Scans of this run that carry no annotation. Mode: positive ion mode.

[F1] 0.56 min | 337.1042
139.054; 6
142.051; 4
147.064; 4
159.040; 5
166.084; 4
169.036; 11
169.094; 4
176.106; 16
187.144; 5
202.095; 5
202.983; 5
208.088; 4
222.040; 6
261.041; 6
313.073; 6
317.065; 5
335.187; 7
337.106; 100

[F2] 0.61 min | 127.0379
83.047; 5
84.959; 27
85.948; 5
97.985; 6
98.091; 3
98.984; 4
108.046; 6
112.100; 6
127.039; 100

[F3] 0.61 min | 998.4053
126.055; 13
127.060; 7
138.055; 21
168.069; 7
169.071; 7
186.080; 8
204.088; 100
225.043; 6
290.146; 8
335.166; 6
347.193; 7
354.079; 6
367.144; 7
396.046; 6
457.017; 6
695.408; 6
758.503; 6
904.007; 6

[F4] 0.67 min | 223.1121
103.055; 2
117.059; 4
118.041; 2
118.067; 5
119.074; 16
120.081; 18
130.061; 2
131.047; 4
158.099; 12
159.100; 3
176.107; 100
177.070; 3
177.111; 20
223.113; 13

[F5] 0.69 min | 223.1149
107.048; 2
117.060; 3
118.065; 5
119.073; 12
120.080; 6
130.066; 3
131.049; 2
131.087; 2
158.096; 17
176.107; 100
177.108; 10
178.111; 4
223.114; 5

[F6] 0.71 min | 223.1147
118.065; 5
119.074; 12
120.080; 7
143.074; 2
158.096; 11
176.107; 100
177.110; 12
223.117; 8

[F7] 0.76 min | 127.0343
83.054; 20
84.960; 100
99.005; 13
102.972; 21
104.973; 17
109.063; 21
120.977; 31
121.000; 19

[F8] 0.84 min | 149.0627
99.004; 8
105.035; 12
107.949; 6
125.962; 5
129.995; 8
144.978; 5
149.060; 100

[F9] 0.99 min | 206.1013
117.057; 4
118.065; 16
132.084; 4
142.067; 2
143.073; 3
144.078; 8
146.060; 32
147.063; 3
159.092; 8
160.096; 2
170.059; 5
188.071; 100
189.075; 10
190.080; 2

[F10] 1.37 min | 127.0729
81.035; 44
82.065; 44
83.050; 61
84.962; 100
97.995; 72

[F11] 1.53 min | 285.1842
84.960; 8
95.069; 6
121.063; 6
137.055; 6
142.124; 100
162.993; 9
197.020; 7
203.129; 5
222.896; 8
226.922; 8
246.901; 8
250.948; 7
251.068; 8
257.057; 9
265.026; 8
271.983; 7
275.156; 6
285.184; 27

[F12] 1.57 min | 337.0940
130.064; 94
134.980; 53
160.083; 71
179.919; 65
219.019; 91
223.021; 62
236.101; 85
238.017; 71
243.064; 100
247.084; 71
250.934; 56
277.199; 62
285.048; 65
286.926; 53
306.005; 100
314.892; 82
325.037; 100
335.237; 85

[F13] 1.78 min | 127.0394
84.939; 6
84.960; 54
85.050; 5
88.023; 6
94.975; 6
102.971; 5
107.024; 9
120.980; 6
124.987; 6
127.038; 100

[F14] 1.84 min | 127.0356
84.961; 40
85.014; 9
85.073; 7
85.963; 5
98.059; 7
109.027; 17
121.033; 6
127.038; 100

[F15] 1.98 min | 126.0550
80.052; 9
81.036; 10
82.032; 6
82.066; 10
84.047; 10
84.960; 100
102.971; 35
108.043; 16
109.042; 7
113.018; 8
120.983; 5
126.058; 56

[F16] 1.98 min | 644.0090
201.056; 8
213.126; 11
238.932; 8
286.110; 8
310.981; 8
408.875; 7
414.455; 7
417.435; 7
442.040; 8
447.346; 8
504.152; 10
526.469; 8
527.932; 11
558.956; 10
561.286; 10
569.060; 8
602.017; 10
644.003; 100

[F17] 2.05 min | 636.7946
126.055; 30
138.058; 18
142.999; 11
144.068; 13
168.066; 27
186.077; 15
204.088; 100
205.082; 14
206.095; 13
213.127; 11
293.112; 10
301.173; 11
345.185; 11
475.503; 11
507.353; 15
589.286; 14
632.947; 10
635.110; 10

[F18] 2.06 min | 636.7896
116.077; 8
126.053; 11
138.055; 9
144.070; 11
168.064; 16
169.135; 8
186.079; 23
204.085; 100
205.089; 17
345.242; 9
360.194; 13
366.161; 11
442.970; 8
445.482; 8
451.179; 8
483.493; 9
547.020; 9
577.878; 8

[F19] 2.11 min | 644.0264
156.076; 42
208.926; 42
305.156; 56
310.985; 45
331.949; 41
381.135; 55
427.131; 42
458.974; 52
467.909; 64
500.734; 45
502.113; 48
519.750; 44
538.019; 62
582.026; 64
602.020; 47
637.969; 45
641.007; 100
642.000; 55

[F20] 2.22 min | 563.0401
109.049; 5
156.005; 11
244.129; 5
265.048; 5
271.034; 12
275.042; 5
293.017; 100
294.017; 23
363.008; 10
387.029; 7
480.008; 6
482.234; 5
490.709; 9
492.845; 10
526.263; 5
534.914; 6
561.199; 5
561.269; 5

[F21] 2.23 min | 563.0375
84.040; 5
117.071; 5
155.082; 5
156.007; 6
232.002; 5
271.034; 5
293.015; 100
294.016; 21
295.010; 16
296.019; 5
297.146; 7
311.019; 15
311.052; 7
365.018; 6
408.960; 6
522.600; 5
525.527; 5
526.263; 5

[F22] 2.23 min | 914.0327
126.050; 11
293.012; 100
295.013; 10
315.000; 12
473.098; 13
480.280; 12
506.612; 10
529.929; 10
540.957; 9
581.319; 9
640.520; 11
644.015; 19
656.959; 11
721.499; 10
745.218; 10
752.243; 10
781.583; 9
791.604; 10

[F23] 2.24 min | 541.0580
87.094; 6
93.055; 6
156.011; 63
156.934; 6
168.064; 9
183.999; 6
186.074; 8
261.064; 7
267.065; 6
271.032; 100
272.036; 16
273.020; 13
273.155; 7
364.369; 7
383.852; 6
404.166; 7
531.940; 6
539.209; 6

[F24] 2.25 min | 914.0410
156.007; 9
210.913; 9
251.941; 9
293.015; 100
294.024; 24
307.767; 13
311.004; 10
328.008; 8
371.883; 8
461.157; 8
600.314; 10
644.033; 16
679.256; 8
710.997; 9
745.001; 10
765.757; 9
767.375; 9
779.262; 8

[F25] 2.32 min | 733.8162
138.057; 19
159.097; 11
168.065; 18
186.078; 37
204.087; 100
205.090; 32
217.032; 15
302.017; 10
304.135; 10
371.050; 10
391.897; 10
398.016; 12
410.926; 9
524.221; 15
586.640; 11
626.707; 9
644.020; 9
663.482; 10

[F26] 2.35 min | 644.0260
124.036; 59
126.056; 100
215.144; 48
241.087; 48
292.351; 72
313.950; 52
384.935; 91
393.733; 52
399.129; 52
426.351; 57
448.902; 67
458.942; 54
483.475; 50
564.356; 54
576.331; 50
594.726; 56
622.029; 69
641.021; 52

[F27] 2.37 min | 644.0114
127.046; 6
215.135; 10
278.113; 9
297.038; 7
337.110; 6
379.998; 6
416.898; 7
425.134; 6
431.179; 6
439.198; 6
472.418; 8
491.108; 6
602.024; 8
622.053; 7
634.733; 6
641.003; 18
641.501; 8
644.009; 100

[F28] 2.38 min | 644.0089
126.053; 3
177.106; 3
215.138; 7
251.105; 3
262.137; 3
348.080; 3
371.203; 3
413.172; 5
428.501; 3
431.187; 8
447.977; 5
452.150; 4
482.986; 3
509.454; 4
591.620; 3
602.031; 5
641.001; 10
644.013; 100

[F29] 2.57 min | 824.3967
138.054; 100
168.063; 41
169.070; 30
186.077; 32
199.112; 17
199.180; 17
204.089; 92
294.180; 23
366.135; 70
367.151; 21
418.952; 18
426.229; 19
512.188; 50
538.361; 17
545.307; 17
702.751; 17
744.009; 16
771.459; 27

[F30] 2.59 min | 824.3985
138.055; 98
139.062; 22
144.070; 37
168.066; 59
181.095; 20
186.078; 26
204.088; 100
227.177; 15
294.181; 25
366.141; 94
367.151; 16
512.198; 32
513.196; 22
545.294; 54
589.308; 18
670.332; 14
670.841; 20
771.452; 27

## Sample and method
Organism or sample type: Homo sapiens
MS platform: impact
Material: feces
Clinical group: healthy
Method: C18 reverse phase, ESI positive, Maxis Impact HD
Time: day 0
Extract: ethanol-water (9:1)
Project: Malawi Legume Study
Keywords: Stool, metabolomics
